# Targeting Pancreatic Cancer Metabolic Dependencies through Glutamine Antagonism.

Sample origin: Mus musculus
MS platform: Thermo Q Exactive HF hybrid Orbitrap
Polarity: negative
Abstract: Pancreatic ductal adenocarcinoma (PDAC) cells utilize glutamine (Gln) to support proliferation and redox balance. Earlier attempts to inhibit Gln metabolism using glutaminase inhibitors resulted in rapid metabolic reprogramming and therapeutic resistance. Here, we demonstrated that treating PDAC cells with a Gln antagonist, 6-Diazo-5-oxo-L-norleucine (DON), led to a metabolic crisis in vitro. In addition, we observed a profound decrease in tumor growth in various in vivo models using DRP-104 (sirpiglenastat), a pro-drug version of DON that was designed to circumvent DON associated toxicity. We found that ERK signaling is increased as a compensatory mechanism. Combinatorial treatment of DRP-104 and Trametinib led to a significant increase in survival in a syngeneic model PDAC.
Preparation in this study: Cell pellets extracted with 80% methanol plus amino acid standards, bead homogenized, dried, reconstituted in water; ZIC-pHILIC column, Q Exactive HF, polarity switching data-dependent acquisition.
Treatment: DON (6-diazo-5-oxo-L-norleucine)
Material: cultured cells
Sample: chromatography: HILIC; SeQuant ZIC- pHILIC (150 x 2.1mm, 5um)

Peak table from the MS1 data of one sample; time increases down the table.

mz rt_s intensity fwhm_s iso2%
80.9640 998 9.7e4 18 -
325.1834 998 6.5e4 102 -
330.9007 998 5.0e4 94 -
339.1989 998 4.7e4 115 -
136.8614 998 3.3e4 75 -
220.8989 998 2.9e4 138 -
162.9592 1000 4.3e4 30 -
78.0878 1001 2.7e4 13 -
174.9045 1001 2.7e4 26 -
94.9628 1002 8.3e4 18 -
87.0075 1002 7.0e4 7 -
311.1679 1002 5.5e4 123 -
96.9511 1002 5.0e4 26 -
360.9698 1002 4.2e4 49 -
116.9275 1002 3.3e4 11 -
78.0643 1002 3.1e4 17 -
78.0758 1002 2.8e4 15 -
78.0869 1004 3.1e4 12 -
205.8315 1005 1.3e5 246 -
89.0415 1005 8.1e4 37 -
174.9370 1005 3.9e4 16 -
121.9705 1005 3.5e4 16 -
122.0163 1005 3.1e4 26 -
376.0987 1006 1.3e5 21 -
265.1472 1006 5.2e4 119 -
121.9921 1006 5.2e4 9 -
78.0747 1006 3.4e4 5 -
386.1726 1006 3.2e4 17 -
601.0071 1008 1.1e5 17 -
402.9937 1008 5.1e4 17 -
179.0553 1008 5.0e4 106 -
87.0075 1009 6.3e4 63 -
121.9927 1009 4.2e4 7 -
174.9367 1009 4.1e4 14 -
111.0187 1009 3.3e4 17 -
622.9888 1010 7.2e4 17 -
578.7758 1010 5.3e4 13 -
116.9330 1012 6.6e4 167 -
78.0871 1012 3.4e4 26 -
78.0760 1012 3.0e4 25 -
122.0157 1012 2.7e4 24 -
78.0645 1012 2.7e4 10 -
96.9513 1013 4.7e4 35 -
91.0052 1013 4.3e4 33 -
164.9587 1013 3.9e4 26 -
174.9372 1013 3.7e4 12 -
80.9640 1014 9.8e4 22 -
94.9627 1014 7.4e4 16 -
93.0176 1014 3.6e4 80 -
94.9958 1015 5.6e4 9 -
116.9817 1015 5.1e4 30 -
121.9938 1015 4.4e4 10 -
121.9712 1015 3.4e4 16 -
157.1223 1015 3.2e4 100 -
126.0546 1015 2.8e4 22 -
248.0227 1018 1.4e5 16 -
204.0329 1019 1.9e5 14 -
158.9432 1019 4.6e4 20 -
96.9859 1022 4.4e4 19 -
121.9714 1022 2.9e4 20 -
169.0975 1023 3.3e4 46 -
78.0875 1023 2.8e4 26 -
164.9587 1025 3.5e4 16 -
78.9453 1025 3.1e4 70 -
147.0285 1025 2.8e4 88 -
121.9935 1027 3.8e4 15 -
128.0347 1029 6.7e4 5 -
134.8642 1030 1.1e5 24 -
121.9919 1030 3.7e4 9 -
165.0187 1031 9.8e4 16 -
164.9587 1033 2.7e4 26 -
419.0872 1034 5.6e4 33 -
94.9628 1035 9.0e4 29 -
121.9951 1035 3.8e4 12 -
173.0083 1035 3.6e4 12 -
127.9827 1035 3.2e4 29 -
158.9432 1037 7.4e4 19 -
190.9699 1037 5.2e4 19 -
80.9640 1038 8.8e4 9 -
94.9960 1041 8.8e4 9 -
96.9855 1041 3.7e4 9 -
114.9351 1043 1.9e5 8 -
118.9503 1043 4.4e4 126 -
173.0084 1043 3.2e4 12 -
121.9960 1044 3.3e4 14 -
94.9625 1046 8.5e4 5 -
158.9432 1046 7.4e4 22 -
260.8915 1046 4.2e4 129 -
169.0973 1047 3.9e4 62 -
174.9535 1047 2.8e4 37 -
78.0860 1048 2.7e4 5 -
114.9350 1050 1.8e5 12 -
329.0109 1051 4.9e4 17 -
91.0363 1051 3.4e4 8 -
286.0123 1052 3.2e4 144 -
121.9963 1055 3.1e4 6 -
135.9698 1056 8.3e4 266 -
94.9965 1058 8.9e4 17 -
89.0416 1058 8.8e4 44 -
91.0369 1058 4.1e4 22 -
